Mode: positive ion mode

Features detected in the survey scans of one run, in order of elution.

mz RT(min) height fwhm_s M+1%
399.826 0.74 2.1e1 4 -
1018.465 0.79 6.9e1 4 -
1410.269 0.79 5.2e1 2 -
1312.327 0.80 6.8e1 2 -
133.062 0.85 6.7e1 4 -
131.054 0.85 6.3e1 4 -
176.894 0.85 3.2e1 4 -
120.066 0.85 5.2e1 3 -
544.730 0.85 3.8e1 3 -
304.151 0.85 3.5e1 5 -
524.837 0.85 2.5e1 3 -
177.063 0.86 7.0e1 3 -
149.063 0.86 6.1e1 4 -
298.991 0.86 5.7e1 4 -
262.107 0.87 2.1e1 3 -
254.971 0.87 1.9e1 3 -
203.054 0.88 6.0e1 4 -
564.213 0.90 7.1e1 2 -
432.171 0.93 6.2e1 3 -
112.051 0.93 5.7e1 2 -
618.230 0.93 5.3e1 2 -
885.243 0.93 5.2e1 3 -
1006.815 0.93 4.3e1 3 -
152.060 0.94 6.3e1 3 -
576.099 0.94 3.6e1 4 -
351.073 0.94 3.1e1 4 -
381.650 0.95 7.0e1 3 -
739.167 0.95 6.2e1 4 -
708.208 0.95 5.9e1 3 -
130.086 0.95 3.8e1 3 -
229.156 0.96 7.4e1 3 -
265.020 0.96 5.8e1 6 -
776.108 0.96 5.6e1 3 -
264.023 0.96 5.5e1 8 -
805.186 0.96 4.7e1 5 -
837.130 0.96 4.3e1 5 -
314.975 0.96 4.2e1 3 -
695.056 0.96 4.2e1 3 -
1239.187 0.96 5.3e1 3 -
175.119 0.96 2.4e1 4 -
241.153 0.97 4.7e1 3 -
169.015 0.98 5.3e1 3 -
519.006 0.98 3.9e1 7 -
499.114 0.98 3.8e1 10 -
174.891 0.98 3.3e1 10 -
143.036 0.98 2.6e1 3 -
215.021 0.98 2.4e1 4 -
227.019 0.99 6.7e1 3 -
585.108 0.99 5.7e1 4 -
607.083 0.99 3.8e1 3 -
416.875 0.99 3.4e1 3 -
278.037 0.99 2.5e1 3 -
102.054 0.99 2.0e1 7 -
210.946 1.00 3.1e1 4 -
222.947 1.00 2.7e1 3 -
897.079 1.01 2.8e1 7 -
212.847 1.01 3.0e1 5 -
261.055 1.02 4.5e1 5 -
293.061 1.02 3.7e1 6 -
219.028 1.02 1.9e1 3 -
500.119 1.03 1.6e1 7 -
805.169 1.04 3.0e1 4 -
739.150 1.04 2.4e1 4 -
501.039 1.05 3.9e1 4 -
495.015 1.05 3.6e1 10 -
518.009 1.05 2.5e1 3 -
799.121 1.05 1.6e1 5 -
366.113 1.06 5.3e1 4 -
490.180 1.06 4.7e1 3 -
707.224 1.06 2.6e1 4 -
494.013 1.06 2.5e1 10 -
275.999 1.07 3.2e1 4 -
874.078 1.07 2.0e1 6 -
476.161 1.07 3.7e1 8 -
134.048 1.07 3.5e1 7 -
396.038 1.08 4.3e1 12 -
133.061 1.08 2.2e1 6 -
210.943 1.09 2.8e1 5 -
105.109 1.13 1.6e1 8 -
277.977 1.14 6.6e1 4 -
275.997 1.14 3.1e1 2 -
277.967 1.15 5.3e1 5 -
495.020 1.16 2.4e1 5 -
463.063 1.16 1.7e1 5 -
531.068 1.16 1.6e1 4 -
102.054 1.16 1.6e1 6 -
396.038 1.17 3.0e1 4 -
165.054 1.17 2.2e1 8 -
157.012 1.18 3.5e1 15 -
205.952 1.18 2.4e1 9 -
261.041 1.18 2.3e1 7 -
123.045 1.19 2.9e1 9 -
335.978 1.19 1.9e1 5 -
397.037 1.19 1.7e1 6 -
157.017 1.21 3.5e1 6 -
543.134 1.23 7.0e1 5 -
325.043 1.24 6.6e1 4 -
363.000 1.24 5.7e1 4 -
147.078 1.24 4.5e1 7 -
396.034 1.26 2.9e1 5 -
123.049 1.27 2.2e1 8 -
134.045 1.28 2.9e1 10 -
495.008 1.29 2.1e1 2 -
150.064 1.29 1.7e1 4 -
275.989 1.29 2.7e1 3 -
174.081 1.31 1.7e1 3 -
514.126 1.32 6.3e1 3 -
128.953 1.32 1.7e1 7 -
152.059 1.33 6.3e1 4 -
460.203 1.33 4.9e1 3 -
101.024 1.33 2.6e1 3 -
189.039 1.33 2.0e1 9 -
386.024 1.34 6.3e1 3 -
503.212 1.34 2.3e1 2 -
426.017 1.34 1.8e1 4 -
261.056 1.34 6.3e1 6 -
161.092 1.34 6.3e1 3 -
124.042 1.34 4.2e1 2 -
695.133 1.34 2.9e1 4 -
365.100 1.35 5.7e1 8 -
115.039 1.36 1.9e1 8 -
588.060 1.36 1.7e1 3 -
123.044 1.37 3.4e1 8 -
437.978 1.37 3.0e1 7 -
158.965 1.37 1.9e1 8 -
215.017 1.38 4.8e1 6 -
230.992 1.38 4.3e1 11 -
157.015 1.38 3.4e1 6 -
141.961 1.38 2.4e1 15 -
147.074 1.40 1.7e1 6 -
247.041 1.40 3.3e1 5 -
130.970 1.42 1.9e1 16 -
104.055 1.45 3.4e1 4 -
419.970 1.45 3.3e1 4 -
269.968 1.45 1.7e1 4 -
134.041 1.46 2.5e1 4 -
118.086 1.46 1.6e1 4 -
141.019 1.51 6.5e1 5 -
405.981 1.51 6.4e1 4 -
244.990 1.51 3.4e1 3 -
185.007 1.51 3.0e1 4 -
123.008 1.51 2.2e1 5 -
588.067 1.51 1.8e1 8 -
450.983 1.51 7.2e1 5 -
405.989 1.51 6.8e1 4 -
125.024 1.51 6.4e1 4 -
143.034 1.51 6.1e1 5 -
222.062 1.51 4.2e1 5 -
134.044 1.51 2.3e1 4 -
407.036 1.52 4.2e1 4 -
261.060 1.52 3.6e1 9 -
263.959 1.52 2.9e1 7 -
442.984 1.53 4.1e1 5 -
589.066 1.53 2.9e1 11 -
147.033 1.54 5.1e1 5 -
442.977 1.54 5.0e1 3 -
175.026 1.54 4.4e1 6 -
409.019 1.54 4.3e1 4 -
683.918 1.54 2.6e1 4 35
394.983 1.55 5.9e1 4 -
287.979 1.55 2.6e1 2 -
431.933 1.55 2.2e1 5 -
420.969 1.55 2.0e1 3 -
201.960 1.56 2.6e1 8 -
175.112 1.56 1.8e1 5 -
348.071 1.56 3.8e1 8 -
406.148 1.56 2.9e1 4 -
408.021 1.56 1.7e1 5 -
147.075 1.57 1.8e1 4 -
673.184 1.58 6.9e1 5 38
338.092 1.58 4.6e1 5 -
229.154 1.58 4.5e1 9 -
127.039 1.58 1.7e1 14 -
673.178 1.59 7.3e1 5 36
568.146 1.59 2.7e1 4 -
381.082 1.61 6.1e1 7 -
158.962 1.62 3.5e1 6 -
365.114 1.63 2.8e1 3 -
256.127 1.67 3.2e1 3 -
130.971 1.67 3.0e1 10 -
228.969 1.68 3.6e1 9 -
130.967 1.68 2.7e1 8 -
261.061 1.71 2.2e1 4 -
147.048 1.71 1.7e1 7 -
139.004 1.72 2.5e1 8 -
141.962 1.75 4.7e1 19 -
170.083 1.75 1.8e1 5 -
348.071 1.78 6.2e1 5 -
205.034 1.80 1.6e1 3 -
124.049 1.82 5.9e1 4 -
121.062 1.82 4.7e1 6 -
337.087 1.82 3.1e1 7 -
148.058 1.82 1.7e1 4 -
696.088 1.83 7.0e1 4 -
385.089 1.83 6.5e1 4 -
121.066 1.83 3.7e1 4 -
313.572 1.83 3.5e1 2 -
515.120 1.83 3.2e1 4 -
337.093 1.83 2.7e1 5 -
673.171 1.83 2.4e1 4 -
538.124 1.83 5.9e1 5 -
323.582 1.83 2.8e1 4 -
257.566 1.83 2.5e1 3 -
816.262 1.85 3.7e1 3 -
259.042 1.87 5.3e1 2 -
524.196 1.87 2.4e1 10 -
213.981 1.88 2.9e1 4 -
205.037 1.89 4.9e1 8 -
275.564 1.89 2.7e1 3 -
169.016 1.89 2.4e1 6 -
205.124 1.89 2.4e1 3 -
159.030 1.89 1.7e1 10 -
269.163 1.90 6.2e1 4 -
666.071 1.90 6.2e1 4 -
119.051 1.90 5.7e1 3 -
538.133 1.90 5.4e1 2 -
241.154 1.91 6.8e1 7 -
152.058 1.91 6.2e1 3 -
113.964 1.91 3.6e1 10 -
275.016 1.91 3.3e1 6 -
814.255 1.91 3.2e1 2 -
219.134 1.91 3.1e1 5 -
241.158 1.92 6.8e1 7 -
260.159 1.92 5.1e1 9 -
189.956 1.92 5.0e1 5 -
189.126 1.93 3.2e1 3 -
247.129 1.93 3.1e1 4 -
170.045 1.94 3.7e1 6 -
133.106 1.96 6.7e1 4 -
169.014 1.96 4.7e1 5 -
128.954 1.96 3.0e1 25 -
778.284 1.98 1.9e1 3 -
270.107 2.00 6.5e1 5 -
121.065 2.00 2.5e1 5 -
916.314 2.00 2.0e1 3 -
613.175 2.01 1.7e1 3 -
104.109 2.01 1.6e1 3 -
141.959 2.02 3.9e1 4 -
649.217 2.02 2.7e1 3 -
702.148 2.02 2.0e1 3 -
233.152 2.03 3.0e1 5 -
311.126 2.03 2.1e1 4 -
288.206 2.05 3.2e1 4 -
370.177 2.05 2.6e1 2 -
116.072 2.05 3.0e1 6 -
193.132 2.05 1.9e1 5 -
284.098 2.07 7.3e1 5 -
258.146 2.07 1.7e1 3 -
186.077 2.08 2.9e1 4 -
261.148 2.11 5.1e1 3 -
241.155 2.11 4.3e1 9 -
111.022 2.12 1.8e1 4 -
347.111 2.13 1.9e1 4 -
184.061 2.14 2.9e1 4 -
275.117 2.15 2.3e1 3 -
203.141 2.18 2.3e1 3 -
322.086 2.19 1.6e1 5 -
141.961 2.21 4.7e1 18 -
241.157 2.23 2.1e1 4 -
173.079 2.23 1.6e1 3 -
150.057 2.25 3.3e1 3 -
399.129 2.25 1.7e1 3 -
361.195 2.25 1.7e1 5 -
269.112 2.26 3.7e1 4 -
306.042 2.27 3.3e1 3 -
291.076 2.27 1.6e1 4 -
275.113 2.27 5.5e1 3 -
203.140 2.28 7.1e1 3 -
160.077 2.28 5.9e1 4 -
351.104 2.28 2.7e1 4 -
268.102 2.28 1.7e1 5 -
335.131 2.29 7.1e1 4 -
296.125 2.29 3.0e1 4 -
323.067 2.29 1.9e1 4 -
253.120 2.32 2.0e1 3 -
388.223 2.33 3.6e1 2 -
286.142 2.34 4.6e1 6 -
283.130 2.35 5.9e1 3 -
331.195 2.36 1.6e1 4 -
314.186 2.38 2.3e1 4 -
166.085 2.38 1.8e1 5 -
314.180 2.38 2.3e1 5 -
113.965 2.39 4.9e1 40 -
111.019 2.39 2.1e1 9 -
217.156 2.40 7.0e1 3 -
141.962 2.42 3.7e1 14 -
186.957 2.42 2.3e1 18 -
535.128 2.43 3.6e1 3 -
328.200 2.43 2.3e1 3 -
376.176 2.44 2.4e1 8 -
260.194 2.44 1.7e1 3 -
187.064 2.46 2.8e1 3 -
334.160 2.46 1.7e1 3 -
169.050 2.47 4.9e1 3 -
187.061 2.47 2.6e1 5 -
443.162 2.49 2.8e1 2 -
338.105 2.49 1.8e1 3 -
116.069 2.50 2.1e1 7 -
304.154 2.50 1.9e1 3 -
434.153 2.52 3.2e1 5 -
247.966 2.53 5.4e1 3 -
189.960 2.53 3.9e1 2 -
149.062 2.56 6.8e1 4 -
107.051 2.57 3.0e1 3 -
186.961 2.58 2.0e1 8 -
219.139 2.60 2.3e1 3 -
137.061 2.60 4.9e1 3 -
745.367 2.61 4.4e1 5 -
368.101 2.62 6.1e1 3 -
434.162 2.62 4.9e1 7 -
141.959 2.62 4.2e1 15 -
338.097 2.62 2.3e1 6 -
206.042 2.63 2.6e1 3 -
130.968 2.64 5.3e1 14 -
370.002 2.66 6.5e1 4 -
203.140 2.67 7.1e1 2 -
369.997 2.67 6.0e1 4 -
382.168 2.67 3.6e1 3 -
137.024 2.67 1.9e1 4 -
171.068 2.67 1.7e1 4 -
261.048 2.68 4.3e1 4 -
157.134 2.68 2.3e1 3 -
165.059 2.69 3.5e1 5 -
123.046 2.70 2.3e1 4 -
111.022 2.71 2.6e1 15 -
141.963 2.71 3.7e1 7 -
233.155 2.71 2.8e1 2 -
308.095 2.72 5.5e1 3 -
308.091 2.73 4.9e1 4 -
494.235 2.73 2.9e1 3 -
201.127 2.74 2.4e1 5 -
132.101 2.76 2.4e1 3 -
290.176 2.76 2.4e1 4 -
158.082 2.76 2.2e1 8 -
331.195 2.76 1.7e1 6 -
279.137 2.77 6.1e1 3 -
319.140 2.77 2.0e1 4 -
333.180 2.77 1.8e1 3 -
186.959 2.77 2.9e1 24 -
159.029 2.79 3.7e1 4 -
158.086 2.79 2.5e1 5 -
157.135 2.79 2.1e1 3 -
405.170 2.79 2.0e1 4 -
229.123 2.79 1.8e1 5 -
404.149 2.80 6.3e1 5 -
260.166 2.80 5.2e1 4 -
242.153 2.80 3.0e1 3 -
254.090 2.80 1.9e1 2 -
243.137 2.81 4.4e1 3 -
383.098 2.88 2.4e1 3 -
231.172 2.91 6.6e1 3 -
347.188 2.92 2.1e1 2 -
247.132 2.93 5.4e1 4 -
335.113 2.93 4.7e1 5 -
243.134 2.95 7.3e1 2 -
302.214 2.95 1.7e1 3 -
417.234 2.96 1.7e1 3 -
332.218 2.97 3.2e1 4 -
128.954 2.98 5.3e1 55 -
130.968 2.99 5.0e1 29 -
141.961 3.03 4.7e1 36 -
261.130 3.03 2.7e1 4 -
146.061 3.04 1.6e1 4 -
700.153 3.07 5.5e1 2 -
272.113 3.10 2.6e1 2 -
450.159 3.10 2.4e1 5 -
259.045 3.11 3.2e1 4 -
116.072 3.13 1.7e1 9 -
186.957 3.14 2.6e1 6 -
379.136 3.14 2.3e1 5 -
265.158 3.15 5.4e1 2 -
186.960 3.15 2.1e1 5 -
348.178 3.15 1.6e1 5 -
700.154 3.16 5.1e1 5 -
450.200 3.16 5.0e1 3 -
700.165 3.20 6.7e1 5 -
263.143 3.20 3.5e1 3 -
159.093 3.21 3.6e1 3 -
223.111 3.21 2.9e1 3 -
237.091 3.21 2.6e1 2 -
190.081 3.22 4.0e1 3 -
303.149 3.22 2.1e1 4 -
249.075 3.24 3.8e1 2 -
353.099 3.24 3.3e1 5 -
427.066 3.24 2.7e1 3 -
411.094 3.25 6.7e1 3 -
353.090 3.25 4.1e1 4 -
442.014 3.25 2.0e1 5 -
295.167 3.26 4.3e1 4 -
625.156 3.26 2.3e1 5 -
166.089 3.27 1.6e1 4 -
111.020 3.28 3.1e1 32 -
265.145 3.28 1.7e1 4 -
360.225 3.29 3.2e1 5 -
494.170 3.31 5.1e1 2 -
338.089 3.33 6.6e1 4 -
441.105 3.33 4.1e1 3 -
186.959 3.33 3.3e1 13 -
419.119 3.34 3.8e1 3 -
277.123 3.34 3.8e1 2 -
